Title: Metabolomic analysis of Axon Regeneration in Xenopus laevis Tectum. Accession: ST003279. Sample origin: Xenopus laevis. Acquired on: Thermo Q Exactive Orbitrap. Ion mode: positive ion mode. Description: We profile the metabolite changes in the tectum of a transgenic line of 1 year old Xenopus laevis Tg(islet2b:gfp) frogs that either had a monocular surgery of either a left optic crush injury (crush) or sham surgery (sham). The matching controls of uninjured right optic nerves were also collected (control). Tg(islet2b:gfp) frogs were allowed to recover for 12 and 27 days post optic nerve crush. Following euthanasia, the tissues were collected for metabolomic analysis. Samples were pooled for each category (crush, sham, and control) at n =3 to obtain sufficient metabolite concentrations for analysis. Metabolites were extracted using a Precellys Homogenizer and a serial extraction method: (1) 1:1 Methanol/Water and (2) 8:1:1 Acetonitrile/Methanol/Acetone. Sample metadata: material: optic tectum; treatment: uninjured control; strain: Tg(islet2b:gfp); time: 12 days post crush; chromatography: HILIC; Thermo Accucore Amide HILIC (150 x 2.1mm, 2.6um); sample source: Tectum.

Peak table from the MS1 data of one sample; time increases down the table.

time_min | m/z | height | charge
4.93 | 104.1041 | 1.0e6 | -
4.93 | 104.1149 | 3.0e5 | -
4.93 | 104.0882 | 1.5e5 | -
4.93 | 284.2057 | 6.9e4 | -
4.95 | 104.1105 | 8.8e5 | -
4.95 | 179.1480 | 7.1e5 | -
4.95 | 104.1355 | 4.2e5 | -
4.95 | 104.0790 | 3.2e5 | -
4.95 | 71.0245 | 2.1e5 | -
4.95 | 104.1215 | 1.8e5 | -
4.95 | 87.7051 | 9.2e4 | -
4.95 | 620.4345 | 7.9e4 | -
4.97 | 124.0867 | 6.6e4 | -
5.00 | 87.0920 | 1.0e6 | -
5.02 | 243.1828 | 1.1e6 | -
5.02 | 207.2062 | 9.1e5 | -
5.02 | 146.9799 | 4.3e5 | -
5.02 | 176.1641 | 4.2e5 | 1
5.02 | 245.1798 | 3.3e5 | -
5.02 | 96.9221 | 1.5e5 | -
5.02 | 148.1136 | 1.4e5 | -
5.02 | 318.2913 | 1.3e5 | -
5.02 | 104.7049 | 1.3e5 | -
5.02 | 203.1749 | 1.1e5 | -
5.02 | 121.0681 | 6.4e4 | -
5.05 | 81.9882 | 2.9e5 | -
5.11 | 104.1352 | 8.2e4 | -
5.12 | 122.9244 | 1.9e5 | -
5.12 | 112.8957 | 1.1e5 | -
5.12 | 190.9113 | 1.0e5 | -
5.12 | 137.9479 | 6.4e4 | -
5.14 | 82.0530 | 1.1e6 | -
5.14 | 121.0161 | 8.9e5 | -
5.14 | 150.0580 | 1.4e5 | -
5.14 | 123.0142 | 8.5e4 | -
5.14 | 198.0593 | 6.7e4 | -
5.14 | 233.0779 | 6.5e4 | -
5.18 | 81.0453 | 8.6e5 | -
5.18 | 90.9771 | 4.5e5 | -
5.18 | 104.9924 | 7.4e4 | -
5.21 | 166.1069 | 2.9e5 | -
5.26 | 116.1070 | 6.2e5 | -
5.26 | 207.2062 | 3.0e5 | 1
5.26 | 332.3302 | 2.3e5 | 1
5.26 | 256.2991 | 2.3e5 | 1
5.26 | 176.1641 | 2.0e5 | 1
5.26 | 106.9507 | 1.9e5 | -
5.26 | 243.1827 | 1.5e5 | -
5.26 | 298.3096 | 1.4e5 | 1
5.26 | 203.1749 | 1.3e5 | -
5.26 | 88.0761 | 1.3e5 | -
5.26 | 313.1976 | 1.2e5 | 1
5.26 | 196.2055 | 1.1e5 | 1
5.26 | 265.1109 | 1.1e5 | 1
5.26 | 120.1019 | 9.7e4 | -
5.26 | 258.8985 | 8.8e4 | -
5.26 | 205.1906 | 7.3e4 | -
5.26 | 278.0663 | 6.8e4 | -
5.28 | 87.0920 | 4.0e5 | -
5.28 | 81.9883 | 3.3e5 | -
5.28 | 102.0916 | 3.3e5 | -
5.28 | 242.9248 | 3.2e5 | -
5.28 | 111.0917 | 2.0e5 | -
5.28 | 121.9743 | 1.8e5 | -
5.28 | 253.2115 | 1.4e5 | -
5.28 | 216.9221 | 1.0e5 | -
5.28 | 173.1280 | 1.0e5 | -
5.28 | 203.2225 | 9.8e4 | -
5.28 | 97.0763 | 9.5e4 | -
5.28 | 106.0393 | 9.2e4 | -
5.28 | 147.9768 | 8.3e4 | -
5.28 | 115.1229 | 8.3e4 | -
5.28 | 146.0684 | 6.7e4 | -
5.28 | 173.0293 | 6.6e4 | -
5.30 | 113.1074 | 6.7e5 | -
5.30 | 158.9637 | 3.5e5 | -
5.30 | 304.2990 | 2.5e5 | -
5.30 | 273.1664 | 1.7e5 | 1
5.30 | 255.1559 | 1.1e5 | 1
5.30 | 318.2913 | 1.0e5 | -
5.30 | 139.1227 | 7.0e4 | -
5.32 | 226.9508 | 6.1e5 | -
5.32 | 90.9770 | 5.8e5 | -
5.32 | 166.1070 | 5.3e5 | 1
5.32 | 172.9793 | 3.7e5 | -
5.32 | 232.1149 | 2.1e5 | 1
5.32 | 174.9376 | 2.0e5 | -
5.32 | 182.0855 | 1.8e5 | -
5.32 | 256.9403 | 1.5e5 | -
5.32 | 188.9532 | 1.3e5 | -
5.32 | 217.1041 | 1.1e5 | -
5.32 | 122.0811 | 1.1e5 | -
5.32 | 294.9380 | 1.0e5 | -
5.32 | 215.1249 | 9.6e4 | -
5.32 | 324.9274 | 6.4e4 | -
5.33 | 132.0030 | 1.1e6 | 1
5.33 | 116.0706 | 3.6e5 | 1
5.33 | 240.9664 | 3.2e5 | -
5.33 | 146.0185 | 3.0e5 | -
5.33 | 118.0862 | 2.5e5 | -
5.33 | 104.1353 | 1.8e5 | -
5.33 | 104.9924 | 1.6e5 | -
5.33 | 199.9901 | 1.6e5 | -
5.33 | 150.0580 | 1.4e5 | -
5.33 | 308.9535 | 1.3e5 | -
5.33 | 135.0026 | 1.1e5 | -
5.33 | 214.0056 | 1.0e5 | -
5.33 | 126.1024 | 8.3e4 | -
5.33 | 310.9118 | 7.8e4 | -
5.33 | 223.1118 | 7.6e4 | -
5.33 | 254.9820 | 7.1e4 | -
5.33 | 186.9949 | 7.1e4 | -
5.33 | 176.0654 | 6.6e4 | -
5.37 | 90.9770 | 2.7e5 | -
5.39 | 81.0452 | 3.4e5 | 1
5.47 | 83.0608 | 8.3e5 | -
5.47 | 90.9769 | 1.8e5 | -
5.49 | 102.1279 | 5.5e5 | -
5.49 | 138.1217 | 4.5e5 | -
5.49 | 81.0452 | 1.6e5 | -
5.58 | 79.9902 | 5.5e5 | 1
5.58 | 102.0916 | 9.6e4 | -
5.60 | 90.9770 | 1.9e5 | -
5.61 | 102.1279 | 6.2e5 | -
5.61 | 83.0608 | 5.6e5 | -
5.61 | 138.1217 | 3.8e5 | -
5.61 | 166.1070 | 1.9e5 | -
5.61 | 232.1148 | 1.4e5 | -
5.61 | 199.9900 | 9.9e4 | -
5.61 | 313.1975 | 7.4e4 | 1
5.61 | 118.0862 | 7.2e4 | -
5.63 | 121.0161 | 2.2e5 | -
5.63 | 158.9636 | 7.9e4 | -
5.73 | 74.0969 | 2.6e5 | -
5.73 | 226.9506 | 1.6e5 | -
5.73 | 83.0608 | 8.7e4 | -
5.80 | 105.0424 | 9.1e5 | 1
5.82 | 74.0969 | 9.6e4 | -
5.86 | 105.0424 | 7.2e5 | -
6.01 | 105.0424 | 4.9e5 | -
6.07 | 79.9901 | 2.4e5 | -
6.07 | 105.1104 | 1.9e5 | 1
6.07 | 74.0969 | 1.4e5 | 1
6.07 | 83.0608 | 1.3e5 | -
6.07 | 102.0915 | 8.3e4 | 1
6.17 | 79.9901 | 9.8e4 | -
6.17 | 105.1104 | 9.0e4 | -
6.26 | 284.3301 | 1.3e5 | 1
6.28 | 104.1071 | 8.1e5 | -
6.28 | 74.0969 | 1.2e5 | 1
6.29 | 104.1071 | 6.6e5 | -
6.36 | 105.0424 | 9.8e4 | -
6.42 | 104.1070 | 5.4e5 | 1
6.43 | 284.3301 | 1.8e5 | 1
6.45 | 105.1104 | 1.1e5 | 1
6.45 | 79.9901 | 7.8e4 | -
6.45 | 102.0915 | 7.5e4 | -
6.54 | 104.1070 | 3.0e5 | -
6.57 | 104.1071 | 5.4e5 | -
6.64 | 104.1071 | 6.8e5 | -
6.66 | 105.0424 | 2.8e5 | 1
6.76 | 284.3301 | 2.3e5 | 1
6.76 | 105.1105 | 8.6e4 | 1
6.76 | 203.1748 | 7.0e4 | 1
6.85 | 104.1071 | 4.9e5 | -
6.96 | 104.1071 | 1.2e6 | 1
6.96 | 105.0424 | 2.4e5 | -
6.96 | 74.0969 | 7.0e4 | -
6.97 | 284.3301 | 1.5e5 | 1
7.08 | 104.1070 | 8.0e5 | 1
7.10 | 74.0969 | 1.3e5 | 1
7.10 | 105.1104 | 1.2e5 | 1
7.10 | 79.9901 | 9.2e4 | -
7.10 | 102.0915 | 8.3e4 | 1
7.10 | 83.0608 | 7.3e4 | -
7.18 | 284.3301 | 1.7e5 | 1
7.20 | 102.0915 | 9.2e4 | -
7.20 | 79.9901 | 8.7e4 | -
7.25 | 105.0424 | 2.6e5 | -
7.31 | 74.0969 | 1.1e5 | -
7.41 | 105.0424 | 5.8e5 | -
7.41 | 74.0969 | 1.3e5 | -
7.41 | 102.0915 | 1.0e5 | -
7.44 | 105.0424 | 1.1e5 | -
7.48 | 284.3301 | 2.1e5 | 1
7.51 | 102.0915 | 1.0e5 | 1
7.78 | 104.1071 | 2.9e5 | 1
7.83 | 284.3301 | 1.6e5 | 1
7.85 | 74.0969 | 1.3e5 | 1
7.85 | 105.1104 | 1.3e5 | 1
7.85 | 79.9901 | 7.8e4 | -
7.85 | 83.0608 | 6.7e4 | -
7.92 | 104.1071 | 8.1e5 | 1
8.09 | 104.1070 | 7.0e5 | -
8.09 | 284.3301 | 1.3e5 | 1
8.16 | 104.1070 | 4.8e5 | -
8.18 | 104.1071 | 9.5e5 | 1
8.18 | 105.0423 | 2.0e5 | 1
8.21 | 105.0424 | 7.0e5 | 1
8.21 | 102.0915 | 1.9e5 | 1
8.21 | 74.0969 | 1.8e5 | 1
8.21 | 284.3301 | 1.4e5 | 1
8.21 | 79.9901 | 1.2e5 | 1
8.21 | 83.0608 | 1.1e5 | 1
8.35 | 284.3301 | 1.2e5 | 1
8.35 | 102.0915 | 1.0e5 | 1
8.35 | 105.1104 | 7.9e4 | -
8.35 | 83.0608 | 7.2e4 | -
8.42 | 104.1071 | 2.2e5 | -
8.46 | 105.0424 | 8.6e4 | -
8.47 | 284.3302 | 6.6e4 | 1
8.54 | 83.0608 | 2.2e5 | -
8.54 | 79.9901 | 1.8e5 | -
8.54 | 284.3302 | 1.4e5 | 1
8.54 | 113.1073 | 6.8e4 | -
8.67 | 104.1071 | 3.8e5 | -
8.67 | 284.3301 | 1.1e5 | 1
8.72 | 74.0969 | 1.1e5 | -
8.72 | 102.0915 | 6.6e4 | -
8.79 | 104.1072 | 2.3e5 | -
8.79 | 284.3302 | 1.1e5 | 1
8.81 | 104.1071 | 2.9e5 | -
8.81 | 105.0424 | 9.0e4 | -
8.84 | 83.0608 | 1.1e5 | -
8.88 | 105.0424 | 4.1e5 | 1
8.89 | 113.1073 | 6.5e4 | 1
8.96 | 105.0424 | 1.3e5 | -
9.10 | 102.0915 | 1.2e5 | 1
9.10 | 79.9901 | 1.1e5 | -
9.10 | 83.0608 | 7.0e4 | -
9.10 | 284.3301 | 6.4e4 | 1
9.17 | 102.0915 | 1.1e5 | -
9.17 | 83.0608 | 9.3e4 | -
9.17 | 79.9901 | 8.3e4 | -
9.19 | 105.0424 | 5.1e5 | 1
9.19 | 105.1104 | 1.1e5 | -
9.19 | 79.9902 | 1.1e5 | -
9.19 | 284.3302 | 6.5e4 | 1
9.36 | 102.0915 | 6.5e4 | -
9.36 | 284.3301 | 6.4e4 | 1
9.52 | 74.0969 | 1.1e5 | -
9.52 | 102.0915 | 1.0e5 | 1
9.52 | 83.0608 | 6.8e4 | -
9.52 | 79.9901 | 6.6e4 | -
9.64 | 74.0969 | 1.0e5 | 1
9.64 | 102.0915 | 8.1e4 | -
9.75 | 74.0969 | 8.7e4 | 1
9.75 | 102.0915 | 8.4e4 | -
9.75 | 79.9901 | 6.9e4 | -
9.78 | 104.1071 | 3.7e5 | -
10.01 | 102.0915 | 1.1e5 | 1
10.01 | 74.0969 | 1.1e5 | -
10.01 | 105.1104 | 8.4e4 | -
10.01 | 79.9901 | 8.3e4 | -
10.01 | 83.0608 | 7.6e4 | -
10.15 | 102.0915 | 1.5e5 | -
10.15 | 74.0969 | 1.4e5 | 1
10.15 | 208.0387 | 1.3e5 | -
10.15 | 284.3301 | 1.2e5 | 1
10.15 | 83.0608 | 1.0e5 | -
10.15 | 227.0331 | 8.3e4 | 1
10.20 | 74.0969 | 1.3e5 | -
10.20 | 79.9901 | 1.1e5 | 1
10.20 | 113.1073 | 9.9e4 | 1
10.20 | 105.1104 | 9.1e4 | 1
10.24 | 104.1071 | 3.0e5 | -
10.24 | 105.0424 | 1.3e5 | -
10.31 | 284.3302 | 6.5e4 | 1
10.39 | 102.0915 | 7.4e4 | -
10.43 | 104.1071 | 2.6e5 | 1
10.43 | 284.3303 | 8.3e4 | 1
10.43 | 113.1073 | 7.1e4 | 1
10.48 | 74.0969 | 1.9e5 | 1
10.48 | 102.0915 | 1.9e5 | -
10.48 | 79.9901 | 1.1e5 | -
10.48 | 105.1105 | 7.9e4 | -
10.53 | 104.1071 | 1.1e5 | -
10.59 | 102.0915 | 1.8e5 | 1
10.59 | 83.0608 | 1.1e5 | -
10.59 | 284.3302 | 9.9e4 | 1
10.59 | 79.9901 | 9.0e4 | -
10.64 | 105.0424 | 8.8e5 | 1
10.64 | 79.9902 | 1.1e5 | -
10.64 | 113.1073 | 8.1e4 | -
10.85 | 83.0608 | 1.1e5 | -
10.85 | 102.0915 | 1.1e5 | 1
10.85 | 79.9901 | 6.9e4 | -
10.85 | 208.0387 | 6.8e4 | 1
10.86 | 284.3301 | 7.5e4 | 1
10.86 | 113.1073 | 7.0e4 | 1
11.02 | 102.0915 | 9.3e4 | -
11.18 | 102.0915 | 6.6e4 | 1
11.37 | 104.1071 | 2.3e5 | -
11.46 | 113.1074 | 2.6e5 | 1
11.46 | 83.0608 | 1.7e5 | 1
11.46 | 79.9902 | 1.1e5 | -
11.46 | 208.0388 | 8.7e4 | 1
11.46 | 105.1105 | 8.1e4 | -
11.46 | 203.1749 | 8.1e4 | 1
11.46 | 86.0968 | 7.8e4 | 1
11.46 | 111.0917 | 7.5e4 | -
11.46 | 144.9818 | 7.5e4 | -
11.49 | 104.1071 | 1.8e5 | -
11.53 | 74.0969 | 4.0e5 | 1
11.53 | 83.0608 | 1.9e5 | 1
11.53 | 79.9902 | 1.2e5 | -
11.53 | 105.1105 | 1.1e5 | -
11.53 | 86.0968 | 7.5e4 | -
11.55 | 74.0969 | 2.5e5 | 1
11.55 | 113.1073 | 2.3e5 | 1
11.55 | 284.3302 | 1.9e5 | 1
11.55 | 273.1662 | 1.2e5 | 1
11.55 | 144.9817 | 1.1e5 | -
11.55 | 203.1748 | 9.2e4 | 1
11.55 | 313.1974 | 9.0e4 | 1
11.72 | 105.0424 | 1.4e5 | -
11.75 | 105.0424 | 3.5e5 | -
11.75 | 74.0969 | 1.8e5 | -
11.75 | 102.0915 | 1.6e5 | -
11.77 | 104.1070 | 3.8e5 | -
11.81 | 105.0424 | 1.1e6 | 1
11.81 | 83.0608 | 2.2e5 | 1
11.81 | 113.1073 | 2.2e5 | -
11.81 | 284.3301 | 1.7e5 | -
11.81 | 79.9901 | 1.5e5 | 1
11.84 | 104.1070 | 6.6e5 | -
11.84 | 105.0424 | 2.9e5 | 1
11.95 | 104.1071 | 6.4e5 | -
11.98 | 74.0969 | 4.8e5 | -
11.98 | 102.0915 | 2.3e5 | -
12.00 | 144.9817 | 6.6e4 | -
12.05 | 74.0969 | 1.1e6 | 1
12.05 | 105.0424 | 1.0e6 | -
12.05 | 113.1073 | 2.9e5 | -
12.05 | 279.0922 | 9.1e4 | 1
12.10 | 102.0915 | 1.0e6 | -
12.10 | 79.9901 | 3.1e5 | -
12.10 | 106.0457 | 8.6e4 | -
12.12 | 102.0915 | 1.8e5 | -
12.16 | 113.1073 | 5.2e5 | 1
12.16 | 86.0968 | 5.1e5 | 1
12.16 | 83.0608 | 5.0e5 | 1
12.16 | 273.1663 | 2.3e5 | 1
12.16 | 203.1749 | 2.3e5 | 1
12.16 | 102.1279 | 2.3e5 | 1
12.16 | 332.3300 | 2.0e5 | 1
12.16 | 88.1124 | 1.7e5 | 1
12.16 | 304.2989 | 1.5e5 | 1
12.16 | 279.0924 | 1.4e5 | 1
12.16 | 144.9818 | 1.4e5 | 1
12.16 | 298.3095 | 1.3e5 | 1
12.16 | 111.0917 | 1.3e5 | 1
12.16 | 256.2990 | 1.2e5 | 1
12.16 | 146.1172 | 1.2e5 | 1
12.16 | 167.1538 | 1.2e5 | -
12.16 | 313.1974 | 1.1e5 | 1
12.16 | 282.3146 | 1.1e5 | 1
12.16 | 217.1040 | 9.2e4 | 1
12.16 | 95.0606 | 8.5e4 | 1
12.16 | 352.1813 | 8.5e4 | 1
12.16 | 300.3251 | 8.2e4 | 1
12.16 | 196.2054 | 7.9e4 | 1
12.16 | 116.1070 | 7.2e4 | 1
12.16 | 100.1123 | 7.2e4 | 1
12.16 | 324.1501 | 7.1e4 | 1
12.16 | 255.1558 | 6.9e4 | -
12.16 | 208.0387 | 6.8e4 | -
12.16 | 125.1072 | 6.7e4 | 1
12.16 | 261.1300 | 6.6e4 | -
12.17 | 74.0969 | 1.3e6 | 1
12.28 | 74.0969 | 9.9e5 | -
12.28 | 102.0915 | 7.1e5 | 1
12.28 | 88.1124 | 7.2e4 | -
12.30 | 113.1074 | 3.2e5 | 1
12.30 | 203.1749 | 3.0e5 | 1
12.30 | 273.1664 | 2.7e5 | 1
12.30 | 332.3301 | 2.5e5 | 1
12.30 | 298.3095 | 1.9e5 | 1
12.30 | 304.2989 | 1.9e5 | 1
12.30 | 256.2991 | 1.7e5 | 1
12.30 | 282.3147 | 1.6e5 | 1
12.30 | 146.1172 | 1.5e5 | 1
12.30 | 144.9818 | 1.4e5 | -
12.30 | 313.1975 | 1.3e5 | 1
12.30 | 279.0925 | 1.3e5 | 1
12.30 | 118.1226 | 1.1e5 | 1
12.30 | 217.1041 | 1.1e5 | -
12.30 | 300.3252 | 9.7e4 | 1
12.30 | 352.1814 | 8.3e4 | 1
12.30 | 208.0388 | 7.6e4 | -
12.30 | 261.1301 | 7.4e4 | 1
12.30 | 196.2055 | 7.4e4 | 1
12.30 | 111.0917 | 7.4e4 | -
12.30 | 146.9800 | 7.0e4 | -
12.30 | 116.1070 | 6.9e4 | -
12.30 | 324.1502 | 6.9e4 | 1
12.30 | 360.3613 | 6.8e4 | 1
12.30 | 255.1559 | 6.8e4 | 1
12.30 | 305.1561 | 6.4e4 | 1
12.35 | 83.0608 | 3.3e5 | 1
